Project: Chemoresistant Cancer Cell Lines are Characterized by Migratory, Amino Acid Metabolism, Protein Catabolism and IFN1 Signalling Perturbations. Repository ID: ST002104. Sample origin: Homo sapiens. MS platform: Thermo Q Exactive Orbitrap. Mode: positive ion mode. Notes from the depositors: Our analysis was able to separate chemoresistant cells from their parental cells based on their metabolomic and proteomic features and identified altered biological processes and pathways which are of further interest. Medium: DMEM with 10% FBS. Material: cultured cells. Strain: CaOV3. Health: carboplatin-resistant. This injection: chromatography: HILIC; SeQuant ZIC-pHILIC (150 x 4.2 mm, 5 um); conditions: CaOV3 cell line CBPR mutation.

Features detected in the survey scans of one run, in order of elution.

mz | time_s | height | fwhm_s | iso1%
440.3734 | 215 | 3.7e6 | 38 | -
478.3894 | 215 | 2.7e6 | 22 | -
247.2266 | 215 | 1.9e6 | 21 | -
146.9866 | 215 | 1.3e6 | 9 | -
481.4094 | 215 | 9.1e5 | 14 | -
630.5107 | 216 | 4.6e6 | 24 | -
815.6325 | 216 | 3.4e6 | 39 | -
450.3564 | 216 | 2.7e6 | 28 | -
660.5479 | 216 | 1.3e6 | 26 | -
657.5462 | 218 | 3.2e6 | 30 | -
158.0813 | 218 | 2.2e6 | 10 | -
1079.9029 | 218 | 1.5e6 | 9 | -
615.5743 | 218 | 1.5e6 | 60 | -
144.9941 | 218 | 1.0e6 | 6 | -
349.3143 | 219 | 2.7e6 | 40 | -
217.1801 | 219 | 2.4e6 | 17 | -
304.1577 | 219 | 2.0e6 | 14 | -
631.5146 | 219 | 1.9e6 | 21 | -
1081.9010 | 219 | 1.7e6 | 8 | -
255.1590 | 219 | 1.5e6 | 10 | -
422.3231 | 219 | 1.3e6 | 14 | -
600.5015 | 220 | 2.0e6 | 18 | -
430.3787 | 220 | 1.9e6 | 28 | -
209.1902 | 220 | 1.6e6 | 22 | -
369.0786 | 220 | 1.3e6 | 8 | -
840.6410 | 220 | 1.3e6 | 6 | -
819.6078 | 220 | 1.0e6 | 5 | -
225.1484 | 220 | 9.0e5 | 6 | -
288.2536 | 221 | 3.4e6 | 27 | -
239.1277 | 221 | 2.7e6 | 17 | -
447.3103 | 221 | 1.8e6 | 14 | -
589.6458 | 221 | 1.7e6 | 13 | -
106.5885 | 221 | 1.6e6 | 19 | -
508.4358 | 222 | 1.2e6 | 19 | -
226.1800 | 222 | 9.7e5 | 14 | -
572.4700 | 223 | 3.5e6 | 15 | -
272.1856 | 223 | 2.8e6 | 11 | -
523.3596 | 223 | 2.3e6 | 29 | -
524.3703 | 223 | 2.3e6 | 34 | -
508.3765 | 223 | 2.0e6 | 19 | -
1025.8393 | 223 | 2.0e6 | 41 | -
163.0754 | 223 | 1.7e6 | 13 | -
331.2051 | 223 | 1.7e6 | 10 | -
680.5774 | 223 | 1.5e6 | 21 | -
813.6850 | 223 | 1.4e6 | 19 | -
345.1852 | 223 | 1.2e6 | 12 | -
414.3577 | 224 | 2.6e6 | 20 | -
272.1316 | 224 | 1.9e6 | 9 | -
404.2373 | 224 | 9.2e5 | 8 | -
103.2600 | 224 | 9.0e5 | 14 | -
480.3455 | 224 | 2.0e6 | 19 | -
517.3322 | 224 | 1.4e6 | 15 | -
595.6409 | 225 | 1.8e6 | 52 | -
466.3294 | 225 | 1.6e6 | 22 | -
133.0860 | 226 | 1.3e6 | 6 | -
730.5979 | 226 | 1.2e6 | 4 | -
285.8169 | 226 | 1.2e6 | 20 | -
392.3370 | 226 | 1.1e6 | 10 | -
691.5330 | 227 | 2.6e6 | 9 | -
228.1958 | 227 | 2.5e6 | 20 | -
561.4514 | 227 | 1.9e6 | 8 | -
87.5114 | 227 | 1.8e6 | 10 | -
800.6179 | 227 | 1.7e6 | 14 | -
403.3054 | 227 | 1.5e6 | 18 | -
186.1126 | 228 | 5.1e6 | 11 | -
151.0966 | 228 | 3.4e6 | 12 | -
494.3253 | 228 | 3.2e6 | 24 | -
412.3423 | 228 | 3.0e6 | 14 | -
434.3389 | 228 | 2.9e6 | 32 | -
315.1746 | 228 | 2.2e6 | 16 | -
1023.8388 | 228 | 1.6e6 | 44 | -
480.3102 | 229 | 1.9e6 | 24 | -
360.3190 | 229 | 1.5e6 | 29 | -
420.3316 | 229 | 1.4e6 | 12 | -
147.9780 | 229 | 1.4e6 | 13 | -
398.3538 | 229 | 1.2e6 | 14 | -
438.2977 | 229 | 1.1e6 | 38 | -
590.4805 | 230 | 2.5e6 | 9 | -
288.2899 | 230 | 2.1e6 | 38 | -
358.0912 | 230 | 1.4e6 | 14 | -
251.1856 | 231 | 2.8e6 | 11 | -
85.0290 | 231 | 2.4e6 | 39 | -
85.0261 | 231 | 2.3e6 | 42 | -
1051.8686 | 231 | 1.8e6 | 62 | -
121.9662 | 231 | 1.6e6 | 19 | -
776.5765 | 231 | 1.4e6 | 18 | -
691.1867 | 231 | 1.2e6 | 6 | -
450.3816 | 231 | 1.2e6 | 8 | -
1048.7028 | 231 | 1.1e6 | 7 | -
91.0547 | 232 | 3.6e6 | 12 | -
396.3108 | 232 | 2.2e6 | 29 | -
414.7808 | 232 | 1.8e6 | 46 | -
144.9940 | 232 | 1.6e6 | 21 | -
544.3397 | 232 | 1.3e6 | 14 | -
403.3496 | 232 | 1.1e6 | 12 | -
412.7825 | 232 | 9.5e5 | 39 | -
114.0373 | 233 | 3.8e6 | 10 | -
686.2315 | 233 | 3.3e6 | 8 | 30
380.1636 | 233 | 3.1e6 | 9 | -
497.3437 | 233 | 2.5e6 | 27 | -
